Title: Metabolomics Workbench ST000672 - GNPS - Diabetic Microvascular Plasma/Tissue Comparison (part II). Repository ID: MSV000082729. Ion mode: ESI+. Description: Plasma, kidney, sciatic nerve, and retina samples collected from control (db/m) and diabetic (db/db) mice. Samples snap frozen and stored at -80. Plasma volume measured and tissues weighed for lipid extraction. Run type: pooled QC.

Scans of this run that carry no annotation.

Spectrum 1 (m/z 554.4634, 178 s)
[73.0483, 3]|[89.0598, 3]|[100.1121, 2]|[207.0308, 11]|[221.1381, 4]|[223.0627, 24]|[266.9994, 22]|[281.0522, 30]|[297.0805, 11]|[299.2906, 2]|[327.2094, 3]|[341.0266, 7]|[355.0674, 68]|[371.0988, 100]|[445.1344, 15]|[473.4325, 13]|[496.3442, 15]|[501.4333, 5]|[501.4736, 6]|[518.4775, 3]|[519.1332, 3]|[519.4330, 13]|[537.1396, 6]|[537.3457, 2]|[537.4276, 22]|[537.4583, 11]|[554.4592, 70]

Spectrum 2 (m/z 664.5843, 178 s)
[59.0648, 2]|[88.0766, 4]|[88.1135, 21]|[100.1111, 2]|[132.1368, 2]|[184.0732, 53]|[279.0919, 3]|[524.3577, 2]|[537.4438, 2]|[544.3683, 2]|[565.4333, 2]|[577.4098, 2]|[577.4919, 5]|[604.3876, 5]|[611.4598, 4]|[611.5133, 2]|[628.3831, 4]|[629.4255, 2]|[629.5117, 7]|[647.4206, 4]|[647.4512, 5]|[647.4920, 2]|[664.5809, 100]

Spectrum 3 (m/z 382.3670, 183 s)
[55.0568, 4]|[59.0625, 4]|[83.0877, 12]|[83.1098, 5]|[88.1141, 19]|[100.1130, 91]|[102.0913, 6]|[102.1213, 3]|[102.1306, 4]|[126.1014, 6]|[135.1103, 3]|[198.1217, 6]|[239.1424, 4]|[281.1784, 5]|[285.9736, 7]|[295.1808, 7]|[295.2075, 7]|[297.2067, 7]|[322.2195, 2]|[323.2241, 100]|[324.2368, 25]|[337.2164, 8]|[340.1770, 4]|[365.3318, 21]

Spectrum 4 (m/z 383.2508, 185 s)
[323.2256, 100]|[383.2523, 21]

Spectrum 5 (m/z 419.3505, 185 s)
[59.0607, 3]|[67.0558, 3]|[85.0984, 11]|[85.1056, 4]|[93.0676, 11]|[109.1004, 25]|[123.0467, 9]|[123.1117, 13]|[127.1463, 18]|[149.0249, 100]|[167.0386, 15]|[193.0879, 16]|[293.1719, 20]|[299.2525, 14]|[309.2063, 34]|[336.1930, 22]|[363.1751, 22]|[383.2348, 54]|[383.3326, 8]|[387.1514, 15]|[401.3309, 97]

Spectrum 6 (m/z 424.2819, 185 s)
[239.1481, 4]|[323.2262, 100]|[325.2856, 2]|[341.2363, 3]|[364.2505, 4]|[383.2519, 13]|[407.3467, 4]|[407.4305, 2]|[424.2760, 9]

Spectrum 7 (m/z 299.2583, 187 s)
[55.0569, 3]|[57.0727, 7]|[59.0629, 3]|[67.0598, 2]|[79.0538, 3]|[83.0865, 6]|[95.0868, 6]|[96.9493, 8]|[97.0996, 3]|[109.1035, 8]|[121.1053, 7]|[128.0487, 6]|[130.9393, 49]|[133.0977, 10]|[139.1070, 5]|[141.1294, 8]|[143.1014, 3]|[153.0052, 7]|[175.1437, 3]|[187.0014, 59]|[212.1272, 4]|[235.2447, 4]|[243.0643, 38]|[245.2241, 22]|[245.2474, 6]|[281.1783, 9]|[281.2438, 100]|[299.2571, 15]

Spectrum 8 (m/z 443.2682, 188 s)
[309.2117, 19]|[322.2041, 2]|[323.2251, 100]|[341.2391, 4]|[383.2472, 16]|[383.2862, 5]

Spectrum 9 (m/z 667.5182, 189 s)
[309.2101, 25]|[323.2247, 28]|[327.2168, 1]|[341.2405, 1]|[383.2469, 4]|[607.4026, 1]|[607.4943, 25]|[665.4048, 1]|[667.5168, 100]

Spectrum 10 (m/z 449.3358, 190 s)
[59.0639, 90]|[81.0741, 4]|[104.9931, 12]|[137.0178, 3]|[310.2682, 4]|[315.2240, 10]|[329.2351, 5]|[367.2822, 100]|[367.3025, 11]|[376.3236, 21]|[389.2646, 70]|[405.2453, 5]|[407.2665, 7]|[414.3453, 5]|[431.3873, 5]|[432.3743, 16]

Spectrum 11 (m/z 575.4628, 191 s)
[278.2226, 1]|[295.2238, 1]|[370.3376, 1]|[403.3509, 1]|[461.3533, 3]|[497.4324, 1]|[515.3040, 1]|[515.3306, 1]|[516.3184, 2]|[521.4299, 1]|[522.4367, 1]|[539.4588, 1]|[557.4584, 11]|[558.3834, 1]|[558.4570, 6]|[558.5068, 1]|[573.6481, 2]|[575.4655, 100]

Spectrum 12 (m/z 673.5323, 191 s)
[328.2067, 5]|[329.2441, 100]|[367.2825, 17]|[389.2614, 7]|[613.4096, 4]|[613.5039, 13]|[615.4234, 2]|[631.5025, 3]|[673.5309, 77]
